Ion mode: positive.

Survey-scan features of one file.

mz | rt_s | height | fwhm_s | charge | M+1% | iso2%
114.974 | 388 | 8.8e0 | 4 | - | - | -
258.894 | 388 | 8.1e0 | 5 | - | - | -
158.003 | 389 | 1.6e1 | 4 | - | - | -
184.979 | 389 | 1.3e1 | 5 | - | - | -
156.964 | 389 | 1.0e1 | 6 | - | - | -
128.043 | 389 | 2.0e0 | 4 | - | - | -
185.987 | 390 | 5.1e0 | 5 | - | - | -
315.171 | 391 | 6.3e0 | 3 | - | - | -
1077.561 | 391 | 3.0e0 | 4 | - | - | -
849.743 | 391 | 2.0e0 | 3 | - | - | -
115.968 | 391 | 1.7e1 | 4 | - | - | -
102.028 | 392 | 8.0e0 | 5 | - | - | -
1040.954 | 392 | 2.0e0 | 5 | - | - | -
201.017 | 393 | 7.1e0 | 5 | - | - | -
1327.431 | 393 | 4.1e0 | 4 | - | - | -
243.902 | 393 | 4.1e0 | 5 | - | - | -
130.009 | 394 | 9.1e0 | 3 | - | - | -
160.973 | 394 | 4.1e0 | 4 | - | - | -
102.509 | 394 | 4.1e0 | 6 | - | - | -
111.525 | 395 | 1.3e1 | 5 | - | - | -
315.230 | 395 | 1.4e1 | 3 | - | - | -
143.969 | 395 | 1.1e1 | 4 | - | - | -
102.016 | 395 | 1.0e1 | 5 | - | - | -
116.966 | 395 | 3.0e0 | 3 | - | - | -
111.983 | 397 | 2.4e1 | 7 | - | - | -
115.964 | 397 | 1.5e1 | 4 | - | - | -
549.319 | 397 | 2.7e1 | 4 | - | - | -
127.972 | 398 | 5.1e0 | 2 | - | - | -
144.985 | 398 | 4.1e0 | 4 | - | - | -
151.960 | 398 | 3.0e0 | 4 | - | - | -
102.092 | 398 | 2.0e0 | 5 | - | - | -
224.007 | 398 | 2.0e0 | 5 | - | - | -
703.327 | 399 | 3.0e0 | 3 | - | - | -
182.990 | 400 | 1.8e1 | 3 | - | - | -
113.018 | 400 | 7.1e0 | 5 | - | - | -
102.506 | 400 | 5.1e0 | 2 | - | - | -
112.518 | 400 | 4.1e0 | 5 | - | - | -
140.999 | 401 | 6.1e0 | 6 | - | - | -
100.511 | 401 | 1.9e1 | 5 | - | - | -
139.991 | 401 | 1.2e1 | 3 | - | - | -
154.997 | 402 | 2.3e1 | 7 | - | - | -
241.892 | 402 | 1.1e1 | 11 | - | - | -
201.004 | 402 | 9.1e0 | 4 | - | - | -
115.968 | 403 | 2.0e1 | 9 | - | - | -
1548.805 | 403 | 2.0e0 | 3 | - | - | -
1371.997 | 404 | 3.0e0 | 5 | - | - | -
126.960 | 405 | 6.1e0 | 4 | - | - | -
112.016 | 405 | 3.6e1 | 3 | - | - | -
158.003 | 405 | 1.5e1 | 3 | - | - | -
127.963 | 407 | 6.1e0 | 3 | - | - | -
112.519 | 408 | 6.1e0 | 3 | - | - | -
112.019 | 408 | 2.9e1 | 4 | - | - | -
241.886 | 408 | 1.3e1 | 5 | - | - | -
102.097 | 408 | 7.1e0 | 5 | - | - | -
303.895 | 409 | 7.1e0 | 6 | - | - | -
391.303 | 409 | 5.1e0 | 4 | - | - | -
101.504 | 409 | 3.0e0 | 5 | - | - | -
154.995 | 409 | 1.4e1 | 4 | - | - | -
275.885 | 409 | 4.1e0 | 6 | - | - | -
147.969 | 410 | 5.1e0 | 5 | - | - | -
110.022 | 410 | 2.1e1 | 17 | - | - | -
145.934 | 410 | 1.5e1 | 4 | - | - | -
112.526 | 411 | 5.6e0 | 6 | - | - | -
182.983 | 412 | 1.5e1 | 5 | - | - | -
159.968 | 412 | 1.6e1 | 10 | - | - | -
143.960 | 412 | 1.0e1 | 10 | - | - | -
131.975 | 412 | 8.1e0 | 3 | - | - | -
139.038 | 412 | 2.0e0 | 4 | - | - | -
109.024 | 414 | 3.0e0 | 3 | - | - | -
140.992 | 415 | 8.1e0 | 7 | - | - | -
111.987 | 417 | 1.7e1 | 5 | - | - | -
102.093 | 417 | 9.1e0 | 3 | - | - | -
147.966 | 417 | 6.7e0 | 6 | - | - | -
467.267 | 417 | 2.0e0 | 2 | - | - | -
599.317 | 418 | 2.6e1 | 6 | - | - | -
113.021 | 418 | 6.5e0 | 4 | - | - | -
100.511 | 419 | 1.5e1 | 14 | - | - | -
165.992 | 419 | 6.1e0 | 5 | - | - | -
155.977 | 419 | 4.1e0 | 3 | - | - | -
125.965 | 419 | 3.6e0 | 3 | - | - | -
102.015 | 419 | 6.1e0 | 6 | - | - | -
139.992 | 420 | 1.2e1 | 2 | - | - | -
109.026 | 420 | 3.0e0 | 5 | - | - | -
258.888 | 420 | 9.1e0 | 5 | - | - | -
1158.600 | 420 | 2.0e0 | 4 | - | - | -
497.154 | 421 | 3.0e1 | 7 | - | - | -
112.960 | 421 | 1.4e1 | 16 | - | - | -
241.894 | 421 | 1.4e1 | 5 | - | - | -
821.224 | 422 | 3.0e0 | 4 | - | - | -
154.996 | 422 | 1.9e1 | 6 | - | - | -
1125.324 | 422 | 2.0e0 | 4 | - | - | -
182.981 | 423 | 1.5e1 | 5 | - | - | -
201.007 | 423 | 6.1e0 | 3 | - | - | -
100.960 | 423 | 3.0e0 | 5 | - | - | -
599.308 | 424 | 1.6e1 | 4 | - | - | -
140.997 | 424 | 6.1e0 | 5 | - | - | -
208.947 | 424 | 6.1e0 | 3 | - | - | -
158.006 | 425 | 1.6e1 | 3 | - | - | -
199.991 | 425 | 7.1e0 | 5 | - | - | -
110.022 | 426 | 2.3e1 | 13 | - | - | -
